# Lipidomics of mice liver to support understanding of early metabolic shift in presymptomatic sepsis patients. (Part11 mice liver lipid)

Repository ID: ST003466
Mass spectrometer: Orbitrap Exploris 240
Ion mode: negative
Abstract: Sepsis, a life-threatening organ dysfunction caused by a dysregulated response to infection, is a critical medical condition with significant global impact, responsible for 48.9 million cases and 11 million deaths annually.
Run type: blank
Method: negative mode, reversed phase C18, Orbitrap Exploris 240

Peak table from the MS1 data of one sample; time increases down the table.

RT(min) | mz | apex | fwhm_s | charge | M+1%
16.74 | 696.861 | 2.8e4 | 4 | - | -
16.74 | 750.804 | 2.8e4 | 11 | - | -
16.74 | 575.862 | 2.8e4 | 9 | - | -
16.75 | 694.784 | 3.4e4 | 17 | - | -
16.76 | 725.815 | 5.0e4 | 14 | - | -
16.76 | 857.777 | 3.4e4 | 9 | - | -
16.76 | 770.798 | 3.3e4 | 20 | - | -
16.76 | 461.881 | 2.6e4 | 57 | - | -
16.77 | 870.805 | 3.0e4 | 15 | - | -
16.78 | 735.844 | 4.5e4 | 24 | - | -
16.78 | 876.821 | 3.7e4 | 5 | - | -
16.78 | 803.832 | 3.4e4 | 58 | - | -
16.79 | 611.832 | 3.3e4 | 28 | - | -
16.79 | 988.701 | 3.2e4 | 4 | - | -
16.79 | 879.665 | 3.1e4 | 9 | - | -
16.79 | 218.934 | 2.7e4 | 14 | - | -
16.79 | 460.104 | 2.6e4 | 24 | - | -
16.80 | 363.942 | 4.7e4 | 103 | - | -
16.80 | 396.146 | 2.9e4 | 5 | - | -
16.80 | 492.109 | 2.8e4 | 4 | - | -
16.80 | 422.896 | 2.6e4 | 6 | - | -
16.81 | 227.967 | 3.4e4 | 63 | - | -
16.82 | 528.852 | 2.8e4 | 15 | - | -
16.82 | 496.832 | 2.8e4 | 16 | - | -
16.82 | 369.904 | 2.6e4 | 5 | - | -
16.84 | 834.772 | 3.9e4 | 32 | - | -
16.84 | 702.878 | 3.6e4 | 55 | - | -
16.84 | 227.496 | 3.1e4 | 9 | - | -
16.84 | 394.853 | 3.0e4 | 19 | - | -
16.84 | 682.819 | 2.8e4 | 7 | - | -
16.84 | 715.787 | 2.6e4 | 3 | - | -
16.84 | 643.849 | 2.6e4 | 10 | - | -
16.85 | 585.271 | 3.8e4 | 29 | - | -
16.85 | 417.899 | 3.6e4 | 12 | - | -
16.85 | 342.969 | 3.4e4 | 17 | - | -
16.85 | 793.802 | 3.3e4 | 16 | - | -
16.85 | 546.909 | 3.3e4 | 4 | - | -
16.85 | 405.267 | 2.7e4 | 6 | - | -
16.86 | 692.849 | 3.7e4 | 82 | - | -
16.86 | 295.954 | 3.7e4 | 32 | - | -
16.86 | 605.844 | 3.3e4 | 44 | - | -
16.86 | 422.230 | 3.1e4 | 31 | - | -
16.86 | 757.835 | 3.1e4 | 7 | - | -
16.86 | 615.843 | 2.5e4 | 9 | - | -
16.87 | 506.861 | 5.2e4 | 37 | - | -
16.87 | 710.824 | 5.1e4 | 11 | - | -
16.87 | 762.771 | 4.1e4 | 9 | - | -
16.87 | 521.913 | 4.0e4 | 11 | - | -
16.87 | 912.788 | 3.8e4 | 24 | - | -
16.87 | 271.921 | 3.6e4 | 5 | - | -
16.87 | 659.825 | 3.2e4 | 5 | - | -
16.87 | 848.813 | 3.1e4 | 14 | - | -
16.87 | 537.858 | 3.1e4 | 42 | - | -
16.87 | 217.865 | 3.0e4 | 12 | - | -
16.87 | 459.327 | 3.0e4 | 7 | - | -
16.87 | 918.805 | 2.7e4 | 6 | - | -
16.87 | 922.818 | 2.6e4 | 3 | - | -
16.87 | 498.847 | 2.6e4 | 9 | - | -
16.88 | 449.312 | 4.7e4 | 11 | - | -
16.88 | 512.166 | 4.0e4 | 12 | - | -
16.88 | 609.558 | 3.7e4 | 5 | - | -
16.88 | 856.765 | 3.6e4 | 24 | - | -
16.88 | 460.864 | 2.8e4 | 22 | - | -
16.88 | 760.836 | 2.7e4 | 10 | - | -
16.89 | 809.850 | 2.7e4 | 24 | - | -
16.89 | 334.898 | 2.5e4 | 20 | - | -
16.90 | 340.203 | 3.5e4 | 22 | - | -
16.90 | 486.903 | 3.0e4 | 8 | - | -
16.90 | 714.775 | 2.7e4 | 12 | - | -
16.91 | 574.849 | 5.2e4 | 57 | - | -
16.91 | 575.863 | 3.3e4 | 26 | - | -
16.91 | 805.624 | 3.3e4 | 8 | - | -
16.92 | 866.794 | 4.8e4 | 28 | - | -
16.92 | 390.879 | 3.7e4 | 19 | - | -
16.92 | 747.805 | 3.2e4 | 7 | - | -
16.93 | 515.899 | 2.9e4 | 7 | - | -
16.93 | 705.822 | 2.9e4 | 5 | - | -
16.94 | 634.822 | 3.5e4 | 6 | - | -
16.94 | 722.787 | 2.9e4 | 15 | - | -
16.94 | 696.861 | 2.6e4 | 14 | - | -
16.96 | 789.790 | 3.2e4 | 9 | - | -
16.96 | 756.756 | 3.2e4 | 5 | - | -
16.96 | 355.158 | 2.8e4 | 13 | - | -
16.96 | 245.893 | 2.7e4 | 19 | - | -
16.96 | 756.820 | 2.7e4 | 8 | - | -
16.97 | 360.857 | 4.0e4 | 43 | - | -
16.97 | 768.782 | 3.6e4 | 29 | - | -
16.97 | 861.790 | 3.2e4 | 10 | - | -
16.97 | 396.891 | 2.8e4 | 26 | - | -
16.97 | 312.875 | 2.5e4 | 3 | - | -
16.98 | 561.840 | 2.9e4 | 16 | - | -
16.98 | 359.874 | 2.8e4 | 31 | - | -
16.99 | 201.941 | 3.5e4 | 42 | - | -
16.99 | 651.875 | 3.4e4 | 30 | - | -
16.99 | 560.808 | 3.4e4 | 32 | - | -
16.99 | 876.819 | 2.9e4 | 14 | - | -
16.99 | 696.782 | 2.5e4 | 16 | - | -
17.00 | 860.847 | 3.6e4 | 25 | - | -
17.00 | 682.820 | 2.7e4 | 9 | - | -
17.01 | 339.912 | 3.6e4 | 9 | - | -
17.01 | 324.869 | 2.7e4 | 9 | - | -
17.02 | 309.174 | 3.4e4 | 79 | - | -
17.02 | 383.143 | 2.8e4 | 22 | - | -
17.02 | 614.896 | 2.8e4 | 10 | - | -
17.03 | 404.882 | 4.0e4 | 143 | - | -
17.03 | 303.939 | 3.3e4 | 18 | - | -
17.03 | 614.832 | 2.7e4 | 9 | - | -
17.03 | 417.899 | 2.7e4 | 7 | - | -
17.04 | 227.494 | 3.1e4 | 61 | - | -
17.04 | 516.826 | 2.7e4 | 7 | - | -
17.04 | 673.834 | 2.5e4 | 11 | - | -
17.05 | 793.802 | 2.6e4 | 5 | - | -
17.05 | 312.875 | 2.5e4 | 17 | - | -
17.06 | 239.067 | 2.5e4 | 24 | - | -
17.06 | 710.760 | 2.5e4 | 16 | - | -
17.09 | 688.832 | 3.5e4 | 32 | - | -
17.09 | 756.821 | 2.9e4 | 10 | - | -
17.09 | 770.797 | 2.9e4 | 9 | - | -
17.10 | 702.877 | 4.7e4 | 97 | - | -
17.10 | 774.802 | 3.6e4 | 25 | - | -
17.10 | 814.780 | 3.0e4 | 5 | - | -
17.11 | 243.955 | 4.6e4 | 5 | - | -
17.11 | 205.988 | 3.0e4 | 11 | - | -
17.11 | 628.795 | 2.9e4 | 16 | - | -
17.11 | 208.977 | 2.7e4 | 23 | - | -
17.11 | 209.079 | 2.5e4 | 29 | - | -
17.11 | 342.947 | 2.5e4 | 7 | - | -
17.12 | 987.697 | 4.2e4 | 16 | - | -
17.12 | 229.920 | 3.9e4 | 10 | - | -
17.12 | 202.940 | 3.3e4 | 8 | - | -
17.12 | 494.106 | 3.1e4 | 19 | - | -
17.12 | 422.230 | 3.0e4 | 9 | - | -
17.13 | 830.758 | 3.0e4 | 8 | - | -
17.13 | 520.839 | 2.5e4 | 9 | - | -
17.14 | 264.934 | 3.1e4 | 105 | - | -
17.15 | 560.886 | 3.4e4 | 21 | - | -
17.15 | 615.844 | 2.4e4 | 8 | - | -
17.16 | 593.122 | 3.3e4 | 23 | - | -
17.16 | 860.777 | 3.1e4 | 24 | - | -
17.16 | 729.178 | 2.8e4 | 7 | - | -
17.16 | 614.832 | 2.8e4 | 11 | - | -
17.16 | 475.175 | 2.8e4 | 3 | - | -
17.16 | 392.856 | 2.5e4 | 18 | - | -
17.18 | 420.899 | 5.2e4 | 18 | - | -
17.18 | 639.857 | 3.6e4 | 10 | - | -
17.18 | 422.896 | 2.7e4 | 6 | - | -
17.18 | 719.863 | 2.7e4 | 6 | - | -
17.20 | 489.214 | 3.6e4 | 37 | - | -
17.21 | 793.802 | 3.9e4 | 26 | - | -
17.21 | 528.852 | 3.6e4 | 10 | - | -
17.21 | 529.869 | 3.1e4 | 44 | - | -
17.21 | 355.158 | 3.0e4 | 22 | - | -
17.22 | 515.131 | 3.8e4 | 29 | - | -
17.22 | 908.776 | 3.3e4 | 8 | - | -
17.22 | 620.844 | 3.0e4 | 18 | - | -
17.22 | 683.830 | 2.8e4 | 15 | - | -
17.22 | 587.827 | 2.7e4 | 7 | - | -
17.22 | 711.835 | 2.6e4 | 11 | - | -
17.23 | 632.807 | 3.0e4 | 16 | - | -
17.23 | 856.764 | 2.9e4 | 3 | - | -
17.23 | 722.788 | 2.9e4 | 5 | - | -
17.23 | 519.839 | 2.7e4 | 5 | - | -
17.23 | 784.830 | 2.7e4 | 6 | - | -
17.23 | 537.858 | 2.7e4 | 20 | - | -
17.24 | 286.922 | 3.6e4 | 28 | - | -
17.24 | 410.935 | 3.5e4 | 45 | - | -
17.24 | 596.840 | 3.2e4 | 9 | - | -
17.24 | 469.871 | 2.7e4 | 5 | - | -
17.24 | 507.294 | 2.5e4 | 14 | - | -
17.25 | 918.807 | 3.0e4 | 10 | - | -
17.25 | 782.761 | 2.8e4 | 8 | - | -
17.25 | 369.903 | 2.7e4 | 9 | - | -
17.25 | 460.105 | 2.5e4 | 5 | - | -
17.26 | 857.778 | 2.6e4 | 9 | - | -
17.27 | 396.890 | 3.0e4 | 10 | - | -
17.27 | 383.865 | 2.9e4 | 16 | - | -
17.27 | 770.865 | 2.6e4 | 7 | - | -
17.27 | 232.932 | 2.5e4 | 5 | - | -
17.29 | 460.864 | 2.8e4 | 20 | - | -
17.29 | 665.844 | 2.8e4 | 24 | - | -
17.29 | 701.807 | 2.6e4 | 10 | - | -
17.30 | 271.007 | 2.9e4 | 26 | - | -
17.30 | 427.862 | 2.7e4 | 5 | - | -
17.31 | 792.788 | 4.2e4 | 43 | - | -
17.31 | 591.839 | 3.5e4 | 5 | - | -
17.31 | 861.791 | 2.8e4 | 7 | - | -
17.31 | 239.949 | 2.5e4 | 11 | - | -
17.32 | 486.903 | 2.9e4 | 8 | - | -
17.32 | 543.224 | 2.9e4 | 13 | - | -
17.32 | 381.958 | 2.8e4 | 3 | - | -
17.32 | 783.774 | 2.8e4 | 8 | - | -
17.32 | 296.951 | 2.5e4 | 13 | - | -
17.32 | 356.923 | 2.5e4 | 7 | - | -
17.33 | 629.828 | 3.2e4 | 17 | - | -
17.33 | 552.857 | 2.7e4 | 27 | - | -
17.34 | 368.906 | 4.3e4 | 50 | - | -
17.34 | 596.840 | 4.0e4 | 7 | - | -
17.34 | 778.811 | 3.4e4 | 22 | - | -
17.34 | 271.921 | 3.3e4 | 28 | - | -
17.34 | 339.911 | 2.9e4 | 9 | - | -
17.34 | 637.833 | 2.6e4 | 10 | - | -
17.34 | 702.809 | 2.5e4 | 28 | - | -
17.35 | 556.874 | 4.9e4 | 67 | - | -
17.35 | 589.901 | 3.2e4 | 38 | - | -
17.35 | 218.874 | 2.5e4 | 16 | - | -
17.36 | 589.841 | 4.1e4 | 31 | - | -
17.36 | 206.942 | 3.1e4 | 11 | - | -
17.37 | 228.964 | 3.3e4 | 9 | - | -
17.38 | 307.922 | 2.6e4 | 9 | - | -
17.40 | 902.761 | 3.2e4 | 7 | - | -
17.41 | 567.904 | 2.6e4 | 7 | - | -
17.42 | 566.835 | 3.0e4 | 12 | - | -
17.42 | 614.895 | 2.6e4 | 10 | - | -
17.42 | 643.786 | 2.5e4 | 5 | - | -
17.43 | 664.826 | 3.2e4 | 8 | - | -
17.43 | 245.893 | 2.9e4 | 18 | - | -
17.44 | 575.863 | 4.1e4 | 43 | - | -
17.44 | 700.795 | 3.9e4 | 53 | - | -
17.44 | 565.281 | 2.9e4 | 22 | - | -
17.44 | 217.865 | 2.7e4 | 7 | - | -
17.45 | 688.832 | 3.3e4 | 9 | - | -
17.45 | 520.838 | 2.8e4 | 11 | - | -
17.45 | 392.855 | 2.7e4 | 5 | - | -
17.45 | 628.874 | 2.7e4 | 9 | - | -
17.45 | 394.853 | 2.6e4 | 18 | - | -
17.45 | 634.822 | 2.5e4 | 5 | - | -
17.45 | 498.848 | 2.4e4 | 7 | - | -
17.46 | 856.764 | 4.0e4 | 9 | - | -
17.46 | 561.840 | 3.0e4 | 28 | - | -
17.46 | 579.872 | 2.9e4 | 17 | - | -
17.47 | 867.807 | 3.5e4 | 12 | - | -
17.47 | 282.941 | 3.1e4 | 11 | - | -
17.47 | 418.916 | 3.0e4 | 15 | - | -
17.47 | 593.122 | 2.8e4 | 7 | - | -
17.47 | 682.821 | 2.7e4 | 5 | - | -
17.48 | 234.912 | 4.1e4 | 47 | - | -
17.48 | 870.806 | 3.6e4 | 11 | - | -
17.48 | 860.772 | 3.1e4 | 5 | - | -
17.48 | 334.940 | 2.6e4 | 11 | - | -
17.48 | 871.821 | 2.6e4 | 9 | - | -
17.50 | 725.815 | 3.8e4 | 14 | - | -
17.50 | 344.997 | 2.9e4 | 3 | - | -
17.52 | 286.922 | 3.1e4 | 11 | - | -
17.52 | 229.921 | 3.0e4 | 26 | - | -
17.52 | 762.771 | 2.9e4 | 15 | - | -
17.52 | 908.777 | 2.7e4 | 4 | - | -
17.54 | 383.143 | 3.5e4 | 10 | - | -
17.54 | 587.826 | 2.8e4 | 18 | - | -
17.54 | 222.028 | 2.6e4 | 10 | - | -
17.55 | 918.805 | 3.5e4 | 22 | - | -
17.55 | 803.832 | 2.9e4 | 10 | - | -
17.55 | 770.797 | 2.9e4 | 15 | - | -
17.56 | 624.861 | 4.2e4 | 63 | - | -
17.56 | 461.116 | 2.6e4 | 14 | - | -
17.56 | 205.840 | 2.6e4 | 22 | - | -
17.57 | 630.811 | 4.7e4 | 25 | - | -
17.57 | 780.826 | 3.7e4 | 5 | - | -
17.57 | 317.892 | 3.0e4 | 24 | - | -
17.57 | 711.837 | 2.8e4 | 11 | - | -
17.57 | 324.869 | 2.7e4 | 11 | - | -
17.57 | 383.865 | 2.6e4 | 7 | - | -
17.57 | 637.833 | 2.5e4 | 7 | - | -
17.58 | 221.903 | 3.0e4 | 7 | - | -
17.58 | 707.846 | 2.6e4 | 5 | - | -
17.59 | 657.829 | 5.2e4 | 54 | - | -
17.59 | 651.875 | 3.8e4 | 36 | - | -
17.59 | 643.849 | 3.7e4 | 19 | - | -
17.59 | 511.885 | 3.3e4 | 8 | - | -
17.59 | 334.897 | 3.0e4 | 3 | - | -
17.59 | 478.943 | 2.9e4 | 11 | - | -
17.59 | 768.784 | 2.8e4 | 5 | - | -
17.59 | 620.845 | 2.8e4 | 16 | - | -
17.59 | 597.134 | 2.6e4 | 10 | - | -
17.59 | 271.921 | 2.5e4 | 5 | - | -
17.59 | 443.897 | 2.5e4 | 5 | - | -
17.60 | 271.007 | 3.1e4 | 18 | - | -
17.60 | 543.224 | 2.7e4 | 10 | - | -
17.62 | 714.772 | 2.6e4 | 6 | - | -
17.62 | 345.171 | 2.6e4 | 18 | - | -
17.62 | 339.912 | 2.5e4 | 24 | - | -
17.63 | 774.800 | 4.5e4 | 38 | - | -
17.63 | 349.911 | 2.6e4 | 10 | - | -
17.63 | 608.331 | 2.5e4 | 4 | - | -
17.64 | 673.835 | 2.9e4 | 6 | - | -
17.64 | 544.862 | 2.8e4 | 7 | - | -
17.64 | 773.808 | 2.7e4 | 8 | - | -
17.64 | 832.758 | 2.6e4 | 4 | - | -
17.65 | 850.744 | 2.6e4 | 5 | - | -
17.66 | 206.942 | 3.7e4 | 36 | - | -
17.66 | 861.790 | 3.4e4 | 4 | - | -
17.66 | 629.828 | 3.1e4 | 13 | - | -
17.66 | 793.801 | 3.0e4 | 12 | - | -
17.66 | 392.856 | 2.6e4 | 9 | - | -
17.67 | 422.230 | 4.0e4 | 10 | - | -
17.67 | 678.804 | 3.9e4 | 10 | - | -
17.67 | 353.200 | 2.5e4 | 15 | - | -
17.68 | 302.899 | 4.0e4 | 56 | - | -
17.68 | 515.131 | 3.9e4 | 28 | - | -
17.68 | 912.788 | 3.7e4 | 28 | - | -
17.68 | 492.109 | 2.7e4 | 7 | - | -
17.68 | 394.853 | 2.6e4 | 9 | - | -
17.68 | 778.811 | 2.6e4 | 13 | - | -
17.68 | 282.940 | 2.5e4 | 5 | - | -
17.69 | 784.829 | 3.1e4 | 4 | - | -
17.69 | 429.859 | 2.8e4 | 12 | - | -
17.69 | 830.758 | 2.8e4 | 6 | - | -
17.69 | 422.896 | 2.6e4 | 9 | - | -
17.70 | 834.771 | 3.5e4 | 10 | - | -
17.70 | 867.809 | 3.3e4 | 9 | - | -
17.71 | 511.885 | 3.6e4 | 19 | - | -
17.71 | 340.899 | 3.4e4 | 34 | - | -
17.71 | 727.814 | 3.2e4 | 5 | - | -
17.71 | 218.934 | 3.1e4 | 14 | - | -
17.71 | 512.167 | 3.1e4 | 21 | - | -
17.71 | 207.837 | 3.1e4 | 21 | - | -
17.71 | 688.832 | 2.5e4 | 11 | - | -
17.74 | 579.872 | 2.8e4 | 6 | - | -
17.74 | 349.912 | 2.6e4 | 7 | - | -
17.74 | 303.852 | 2.4e4 | 7 | - | -
17.75 | 521.855 | 4.3e4 | 158 | - | -
17.75 | 723.801 | 3.0e4 | 4 | - | -
17.75 | 631.823 | 2.9e4 | 7 | - | -
17.75 | 383.865 | 2.8e4 | 9 | - | -
17.75 | 355.158 | 2.8e4 | 13 | - | -
17.75 | 569.846 | 2.6e4 | 11 | - | -
17.75 | 296.951 | 2.6e4 | 13 | - | -
17.76 | 788.777 | 5.0e4 | 12 | - | -
17.76 | 757.835 | 4.1e4 | 33 | - | -
17.76 | 702.809 | 2.7e4 | 7 | - | -
17.76 | 544.861 | 2.7e4 | 7 | - | -
17.77 | 747.806 | 3.2e4 | 11 | - | -
17.77 | 877.835 | 2.9e4 | 14 | - | -
17.78 | 229.921 | 2.8e4 | 6 | - | -
17.78 | 614.895 | 2.6e4 | 5 | - | -
17.78 | 756.819 | 2.6e4 | 9 | - | -
17.79 | 391.031 | 3.3e4 | 39 | - | -
17.79 | 705.819 | 3.0e4 | 3 | - | -
17.79 | 764.769 | 2.8e4 | 7 | - | -
17.79 | 770.865 | 2.5e4 | 6 | - | -
17.80 | 654.799 | 3.5e4 | 57 | - | -
17.80 | 746.792 | 3.4e4 | 9 | - | -
17.80 | 679.851 | 2.6e4 | 5 | - | -
17.80 | 780.823 | 2.6e4 | 7 | - | -
17.81 | 400.926 | 2.7e4 | 30 | - | -
17.82 | 834.770 | 4.0e4 | 27 | - | -
17.82 | 664.827 | 3.7e4 | 17 | - | -
17.82 | 918.805 | 3.4e4 | 3 | - | -
17.82 | 286.922 | 2.6e4 | 7 | - | -
17.83 | 722.785 | 3.7e4 | 23 | - | -
17.83 | 803.831 | 3.6e4 | 13 | - | -
17.83 | 659.825 | 3.3e4 | 12 | - | -
17.83 | 475.175 | 3.2e4 | 66 | - | -
17.83 | 618.766 | 2.9e4 | 7 | - | -
17.83 | 250.965 | 2.7e4 | 10 | - | -
17.85 | 490.823 | 3.4e4 | 56 | - | -
17.85 | 583.888 | 3.2e4 | 47 | - | -
17.85 | 537.858 | 3.0e4 | 22 | - | -
17.85 | 424.911 | 2.9e4 | 11 | - | -
17.85 | 778.814 | 2.8e4 | 4 | - | -
17.85 | 583.119 | 2.8e4 | 10 | - | -
17.87 | 516.826 | 3.9e4 | 49 | - | -
17.87 | 518.823 | 3.6e4 | 15 | - | -
17.87 | 611.862 | 3.4e4 | 24 | - | -
17.87 | 717.784 | 2.9e4 | 4 | - | -
17.87 | 657.889 | 2.8e4 | 5 | - | -
17.88 | 699.808 | 3.4e4 | 6 | - | -
17.88 | 404.882 | 2.9e4 | 24 | - | -
17.88 | 460.865 | 2.8e4 | 16 | - | -
17.88 | 492.898 | 2.8e4 | 17 | - | -
17.88 | 494.106 | 2.7e4 | 13 | - | -
17.89 | 732.815 | 3.6e4 | 16 | - | -
17.89 | 692.849 | 3.5e4 | 10 | - | -
17.89 | 451.852 | 3.0e4 | 14 | - | -
17.89 | 417.899 | 2.9e4 | 24 | - | -
17.90 | 842.788 | 3.8e4 | 17 | - | -
17.90 | 857.778 | 3.6e4 | 8 | - | -
17.90 | 934.783 | 3.4e4 | 21 | - | -
17.91 | 494.836 | 4.3e4 | 39 | - | -
17.91 | 908.776 | 3.6e4 | 14 | - | -
17.91 | 313.054 | 3.3e4 | 57 | - | -
17.91 | 426.848 | 3.3e4 | 38 | - | -
17.91 | 825.825 | 3.0e4 | 6 | - | -
17.91 | 202.073 | 2.7e4 | 14 | - | -
17.92 | 239.949 | 3.1e4 | 41 | - | -
17.92 | 609.557 | 3.0e4 | 12 | - | -
17.92 | 355.158 | 2.8e4 | 7 | - | -
17.93 | 543.846 | 4.4e4 | 25 | - | -
17.93 | 830.760 | 3.7e4 | 11 | - | -
17.93 | 234.912 | 3.1e4 | 16 | - | -
17.94 | 724.801 | 4.1e4 | 12 | - | -
17.94 | 579.872 | 4.1e4 | 11 | - | -
17.94 | 356.846 | 3.3e4 | 23 | - | -
17.94 | 877.834 | 2.7e4 | 6 | - | -
17.94 | 469.870 | 2.5e4 | 7 | - | -
17.95 | 418.915 | 3.7e4 | 18 | - | -
17.95 | 700.795 | 3.4e4 | 16 | - | -
17.95 | 312.875 | 3.0e4 | 7 | - | -
17.95 | 593.122 | 2.8e4 | 5 | - | -
17.97 | 221.842 | 3.1e4 | 42 | - | -
17.97 | 597.134 | 2.5e4 | 9 | - | -
